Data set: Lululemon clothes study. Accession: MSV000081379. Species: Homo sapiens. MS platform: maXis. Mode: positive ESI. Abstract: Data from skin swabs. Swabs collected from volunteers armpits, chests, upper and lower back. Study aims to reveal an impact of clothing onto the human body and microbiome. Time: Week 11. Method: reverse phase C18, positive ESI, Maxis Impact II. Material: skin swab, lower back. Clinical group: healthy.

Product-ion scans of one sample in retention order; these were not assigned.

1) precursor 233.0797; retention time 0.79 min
ProductMz, intensity
192.9328, 11
209.9789, 19
213.9201, 25
215.1820, 19
233.0800, 100

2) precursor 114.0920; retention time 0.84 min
ProductMz, intensity
114.0537, 10
114.0904, 100

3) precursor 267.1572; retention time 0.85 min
ProductMz, intensity
165.0963, 20
187.1728, 18
205.1528, 16
208.1042, 18
225.0703, 17
231.1337, 19
249.1783, 17
250.1727, 22
265.1376, 16
267.1595, 100

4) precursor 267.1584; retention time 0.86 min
ProductMz, intensity
122.0718, 33
161.0909, 18
195.1046, 31
209.1196, 20
213.1854, 33
240.9423, 17
245.0493, 21
249.1753, 18
251.1691, 16
267.1580, 100

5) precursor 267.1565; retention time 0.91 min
ProductMz, intensity
109.0645, 22
126.0015, 22
165.1651, 19
189.0735, 18
207.0680, 19
240.0337, 13
245.0113, 16
249.1495, 11
251.1812, 27
267.1577, 100

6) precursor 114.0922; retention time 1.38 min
ProductMz, intensity
113.9176, 21
114.0048, 21
114.0643, 29
114.0919, 100

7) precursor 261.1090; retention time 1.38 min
ProductMz, intensity
127.1108, 13
157.0172, 24
226.1413, 19
227.1686, 31
243.1607, 19
243.2259, 16
244.1647, 22
259.1663, 19
261.1102, 100

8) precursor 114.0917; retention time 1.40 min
ProductMz, intensity
114.0913, 100

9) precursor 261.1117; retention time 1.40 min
ProductMz, intensity
84.0462, 23
149.1331, 29
161.1361, 31
203.0586, 22
207.1402, 23
208.1413, 31
209.1536, 29
226.1408, 27
244.1550, 22
261.1113, 100

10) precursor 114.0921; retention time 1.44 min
ProductMz, intensity
97.0784, 12
114.0916, 100

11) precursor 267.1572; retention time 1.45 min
ProductMz, intensity
135.0812, 14
151.0975, 8
220.0583, 10
244.8871, 10
247.1172, 10
249.1552, 18
251.1658, 10
261.0611, 13
265.1798, 12
267.1567, 100

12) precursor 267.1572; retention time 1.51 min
ProductMz, intensity
127.0794, 14
153.1239, 15
161.0732, 16
183.0923, 27
191.0700, 13
209.1197, 15
240.0837, 17
249.1502, 19
251.1249, 15
267.1585, 100

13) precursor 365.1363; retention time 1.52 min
ProductMz, intensity
101.0665, 27
153.0401, 16
208.1072, 20
223.1267, 12
249.1471, 23
304.1220, 22
308.0940, 16
363.2168, 32
363.2472, 23
365.1360, 100

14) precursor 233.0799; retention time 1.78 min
ProductMz, intensity
101.0603, 11
121.0616, 6
173.0715, 11
183.1055, 12
215.1816, 11
233.0780, 100

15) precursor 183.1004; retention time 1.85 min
ProductMz, intensity
97.9674, 16
113.9645, 21
125.0403, 18
141.9600, 23
159.9723, 40
165.0898, 25
166.0523, 18
173.1189, 20
177.9844, 18
183.0990, 100

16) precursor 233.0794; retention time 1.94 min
ProductMz, intensity
135.0788, 11
171.1382, 9
173.0557, 7
175.0051, 11
193.0763, 11
198.0388, 7
217.1051, 11
217.1403, 13
220.0936, 8
233.0798, 100

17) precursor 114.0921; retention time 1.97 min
ProductMz, intensity
96.0803, 23
114.0915, 100

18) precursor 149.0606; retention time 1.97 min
ProductMz, intensity
105.0367, 35
149.0593, 100

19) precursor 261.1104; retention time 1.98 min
ProductMz, intensity
99.0448, 32
182.0804, 21
183.1029, 22
195.9956, 26
225.1480, 37
227.1665, 25
244.0868, 24
245.1427, 19
259.1245, 12
261.1089, 100

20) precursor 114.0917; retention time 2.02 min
ProductMz, intensity
89.5204, 16
114.0914, 100

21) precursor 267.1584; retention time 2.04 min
ProductMz, intensity
109.0294, 16
116.9021, 4
192.9936, 10
211.9863, 12
224.1006, 26
263.0569, 12
267.1603, 100

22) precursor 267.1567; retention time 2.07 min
ProductMz, intensity
93.0708, 29
154.0469, 24
167.9954, 22
194.0101, 15
196.1017, 33
245.0430, 20
249.2130, 22
250.2704, 30
256.0658, 25
267.1564, 100

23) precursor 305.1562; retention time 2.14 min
ProductMz, intensity
95.0855, 97
165.1169, 58
208.0785, 100
249.1376, 47
267.0740, 97
286.8905, 50

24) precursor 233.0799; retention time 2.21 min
ProductMz, intensity
169.0993, 11
199.0267, 20
213.9245, 12
217.1405, 14
233.0819, 100

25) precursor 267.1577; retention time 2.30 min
ProductMz, intensity
99.1199, 20
190.0748, 20
197.1069, 26
207.1343, 19
209.1167, 22
213.1824, 20
251.1975, 23
251.2290, 25
265.1474, 32
267.1596, 100

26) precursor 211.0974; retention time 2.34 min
ProductMz, intensity
105.0314, 38
107.0445, 31
139.0355, 29
149.0590, 100
149.0825, 28
150.0489, 25
153.0920, 19
169.1194, 26
186.0958, 20
192.9854, 20

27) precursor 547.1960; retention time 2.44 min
ProductMz, intensity
188.0700, 22
233.0782, 31
248.0445, 19
253.9125, 20
335.2101, 19
337.1071, 100
435.0564, 19
447.1899, 18
447.2447, 19
544.7489, 22

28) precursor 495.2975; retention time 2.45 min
ProductMz, intensity
225.0890, 22
253.0884, 17
337.1061, 21
338.1039, 23
397.0891, 16
407.2328, 15
411.2413, 18
438.2646, 18
466.2668, 26
495.2940, 100

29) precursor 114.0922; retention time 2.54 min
ProductMz, intensity
114.0644, 18
114.0920, 100
114.1304, 8

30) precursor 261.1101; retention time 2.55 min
ProductMz, intensity
165.0709, 26
183.1058, 22
191.9768, 26
197.0791, 17
199.0184, 23
203.0591, 21
207.1030, 15
209.1572, 28
245.0775, 28
261.1122, 100
